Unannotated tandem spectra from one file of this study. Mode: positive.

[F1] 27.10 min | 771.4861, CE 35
strong (>30%): 685.3415 685.3592

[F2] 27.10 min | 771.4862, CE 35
strong (>30%): 685.2802

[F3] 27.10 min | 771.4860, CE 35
strong (>30%): 515.3601 543.5132 685.3522 685.4114

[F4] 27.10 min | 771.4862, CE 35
strong (>30%): 515.3232 685.3679 685.4097

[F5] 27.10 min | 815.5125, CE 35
strong (>30%): 729.3408 797.5455

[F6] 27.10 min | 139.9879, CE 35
strong (>30%): 98.9044

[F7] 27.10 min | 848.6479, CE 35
strong (>30%): 705.4779 789.5794 790.6124 831.6180
medium (5-30%): 283.2632 291.2319 335.2573 417.3726 548.4764 549.4867 550.4906 567.4030 574.4912 575.5024 576.5067 579.3375 617.4263 635.3845 661.4509 666.6131 706.4814 781.6198 788.5663 832.6211
weak (<5%): 490.3653 577.5158 602.5207 725.4451

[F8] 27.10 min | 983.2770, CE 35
strong (>30%): 299.0616 300.0611 355.0694 356.0702 357.0671 359.0282 360.0294 361.0254 417.0335 429.0883 430.0890 431.0870 503.1067 504.1077 505.1050 772.4890
medium (5-30%): 301.0582 311.2940 312.2967 324.9846 344.9742 346.9729 415.0349 416.0355 432.0860 506.1026 771.4810 964.4312

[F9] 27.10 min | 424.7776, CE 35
strong (>30%): 343.1943 407.3366
medium (5-30%): 239.1489 344.1977 345.2102 371.2259 384.2207 408.3401 416.3059
weak (<5%): 341.1791 346.2138 361.2050

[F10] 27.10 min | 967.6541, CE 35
strong (>30%): 967.6530

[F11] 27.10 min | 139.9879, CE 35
strong (>30%): 98.8667

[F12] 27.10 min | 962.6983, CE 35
strong (>30%): 311.2944
medium (5-30%): 312.2979 945.6716
weak (<5%): 355.3206 443.3729 946.6732

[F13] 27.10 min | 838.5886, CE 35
strong (>30%): 291.2319 771.4860 793.5305 794.5338 838.5828
medium (5-30%): 247.2056 292.2352 299.1852 309.1908 317.2474 335.2579 353.2170 397.2429 667.3896 778.6093
weak (<5%): 265.1646 273.2214 279.1593 289.2527 336.2612 343.2116 441.2695 555.3998 585.4855 702.8636 705.4793 749.5046 750.5086

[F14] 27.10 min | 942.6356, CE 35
strong (>30%): 806.5662 925.6090 926.6122
medium (5-30%): 291.2318 335.2581 478.3285 502.3291 506.3602 780.5502 782.5638 783.5682 807.5699 808.5816 874.5548 881.5831 896.4401
weak (<5%): 309.1907 317.2474 343.2113 353.2169 397.2432 441.2696 485.2957 686.2049 749.5051 799.4683 869.5423 897.4404

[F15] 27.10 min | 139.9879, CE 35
strong (>30%): 70.0269 95.9935 96.0314 96.0370 96.0741 96.0803 96.0988 97.9733 98.1093 112.0675 121.9742 121.9979 122.0394

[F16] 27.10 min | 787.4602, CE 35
strong (>30%): 311.3034 701.3069 701.3855

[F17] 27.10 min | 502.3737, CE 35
strong (>30%): 485.2769
medium (5-30%): 486.2273
weak (<5%): 359.1398 486.3388

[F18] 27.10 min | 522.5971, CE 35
strong (>30%): 505.3175

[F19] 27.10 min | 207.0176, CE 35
strong (>30%): 115.9667 156.9947 165.9955
medium (5-30%): 80.9493 133.9778 148.1157 185.0102 188.0865
weak (<5%): 124.9621 138.9832 139.9850 142.9722 149.0745 178.0924 183.9839 188.0755 188.0971 189.0971

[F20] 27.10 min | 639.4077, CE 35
strong (>30%): 553.2454 553.2708
medium (5-30%): 554.2515

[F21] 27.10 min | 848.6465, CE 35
strong (>30%): 705.4778 706.4814 831.6178 832.6214
medium (5-30%): 283.2629 291.2319 311.2941 335.2577 353.2165 355.0698 417.3726 418.3763 549.4876 567.4022 577.5173 579.3375 580.3402 635.3839 636.3885 639.4073 661.4525 662.4550 707.4850 725.4438 763.4219 831.3576
weak (<5%): 617.4259 749.4410

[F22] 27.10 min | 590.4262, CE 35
strong (>30%): 573.4247
medium (5-30%): 291.2401 447.2760 573.4693
weak (<5%): 291.2194 335.2686 574.4282

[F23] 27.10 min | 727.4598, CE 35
strong (>30%): 641.3016

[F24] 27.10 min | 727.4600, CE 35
strong (>30%): 641.2983

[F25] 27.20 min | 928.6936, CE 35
strong (>30%): 645.4769 671.4885 672.4921 860.6153 868.6287 869.6375
medium (5-30%): 271.2272 351.2139 359.2790 586.5917 597.4855 599.5011 600.5054 604.6023 623.5016 646.4799 647.4952 673.5019 745.6425 801.6211 827.6368 834.5268 860.5398 860.6192 861.6165 870.6417 893.5956 909.7154

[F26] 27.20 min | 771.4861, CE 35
strong (>30%): 771.4676

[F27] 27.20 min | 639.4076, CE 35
strong (>30%): 553.2378
medium (5-30%): 375.1685 513.1751 513.2722

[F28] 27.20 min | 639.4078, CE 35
strong (>30%): 553.2469
medium (5-30%): 287.0962 513.1569 513.2570

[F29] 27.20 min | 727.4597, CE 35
strong (>30%): 641.3216 641.3424

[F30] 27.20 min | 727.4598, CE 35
strong (>30%): 641.3377 641.3782
